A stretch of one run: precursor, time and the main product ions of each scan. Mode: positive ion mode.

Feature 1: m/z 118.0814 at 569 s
strong (>30%): 118.084
medium (5-30%): 117.066

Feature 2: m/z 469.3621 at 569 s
strong (>30%): 333.831 279.273 467.224 287.185 191.164 181.916 286.819 343.216
medium (5-30%): 301.173 189.006

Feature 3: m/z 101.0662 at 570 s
strong (>30%): 101.071
weak (<5%): 101.438

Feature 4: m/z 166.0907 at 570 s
strong (>30%): 124.081 149.073 148.081 148.047 82.942

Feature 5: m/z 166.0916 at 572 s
strong (>30%): 166.094 124.084
medium (5-30%): 125.081 126.078 149.081

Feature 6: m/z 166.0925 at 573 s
strong (>30%): 166.096
medium (5-30%): 123.092 148.084 124.082

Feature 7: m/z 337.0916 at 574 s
strong (>30%): 296.183 277.107 123.040 191.168 133.034
medium (5-30%): 164.918

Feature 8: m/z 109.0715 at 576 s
strong (>30%): 109.076
medium (5-30%): 108.081

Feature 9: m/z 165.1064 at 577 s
strong (>30%): 165.109 124.083
medium (5-30%): 149.067 148.037 137.067 125.081 146.934
weak (<5%): 107.128

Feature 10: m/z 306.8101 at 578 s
strong (>30%): 80.945 305.156
medium (5-30%): 192.960 137.912 291.254 248.102 252.787 305.299 239.153
weak (<5%): 188.079

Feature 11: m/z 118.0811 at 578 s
strong (>30%): 118.085
medium (5-30%): 117.070

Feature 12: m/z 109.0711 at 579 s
strong (>30%): 93.043

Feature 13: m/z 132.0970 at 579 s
strong (>30%): 116.970 132.095 119.020

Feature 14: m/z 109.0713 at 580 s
strong (>30%): 109.079

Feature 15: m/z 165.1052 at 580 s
strong (>30%): 80.947 126.078 147.092
medium (5-30%): 124.084

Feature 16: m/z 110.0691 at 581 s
strong (>30%): 110.068 99.506

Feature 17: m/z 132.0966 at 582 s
strong (>30%): 108.516 109.519 99.509 100.510 86.093
medium (5-30%): 126.963 108.775

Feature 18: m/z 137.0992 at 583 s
strong (>30%): 96.079 118.960

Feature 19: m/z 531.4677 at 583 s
strong (>30%): 142.940 297.123 364.220 80.944 226.949 296.867 511.283 336.795 227.100 314.995 467.708 445.934 529.387 294.936

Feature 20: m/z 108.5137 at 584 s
strong (>30%): 108.041 108.081

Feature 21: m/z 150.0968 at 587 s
strong (>30%): 114.955

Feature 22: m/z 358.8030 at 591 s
strong (>30%): 190.899 357.267 357.224 80.946 337.134 191.900
medium (5-30%): 208.919 211.825 257.129

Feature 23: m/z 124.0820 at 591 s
strong (>30%): 83.060 107.057

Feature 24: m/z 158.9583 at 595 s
strong (>30%): 90.975
medium (5-30%): 143.104 158.961

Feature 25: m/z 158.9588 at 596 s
strong (>30%): 90.974 108.986
medium (5-30%): 133.972 113.067 94.861 151.076

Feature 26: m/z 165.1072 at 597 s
strong (>30%): 106.065 124.086 148.087 125.080 83.062 108.080 148.106 149.084 147.095

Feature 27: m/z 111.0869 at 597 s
strong (>30%): 111.090 110.069
weak (<5%): 111.013 110.089

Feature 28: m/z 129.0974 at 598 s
strong (>30%): 87.092 111.965 113.070

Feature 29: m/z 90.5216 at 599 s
strong (>30%): 88.022
medium (5-30%): 79.019 82.022 75.011

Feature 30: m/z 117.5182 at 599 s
strong (>30%): 93.003 115.962 100.028 82.011 99.950

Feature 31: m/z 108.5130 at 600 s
strong (>30%): 96.011 98.014 90.947
medium (5-30%): 79.017 99.013 86.007 89.954 105.015 97.008 87.002 98.977

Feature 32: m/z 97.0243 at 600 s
strong (>30%): 87.001 97.023 78.996 95.008 92.946 77.997
medium (5-30%): 90.948

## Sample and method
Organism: Homo sapiens
Instrument: maXis
Preparation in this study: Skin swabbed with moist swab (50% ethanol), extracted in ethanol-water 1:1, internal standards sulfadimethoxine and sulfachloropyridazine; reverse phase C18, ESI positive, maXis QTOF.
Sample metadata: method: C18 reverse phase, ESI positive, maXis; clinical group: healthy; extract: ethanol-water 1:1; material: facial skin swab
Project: Shiseido skin samples
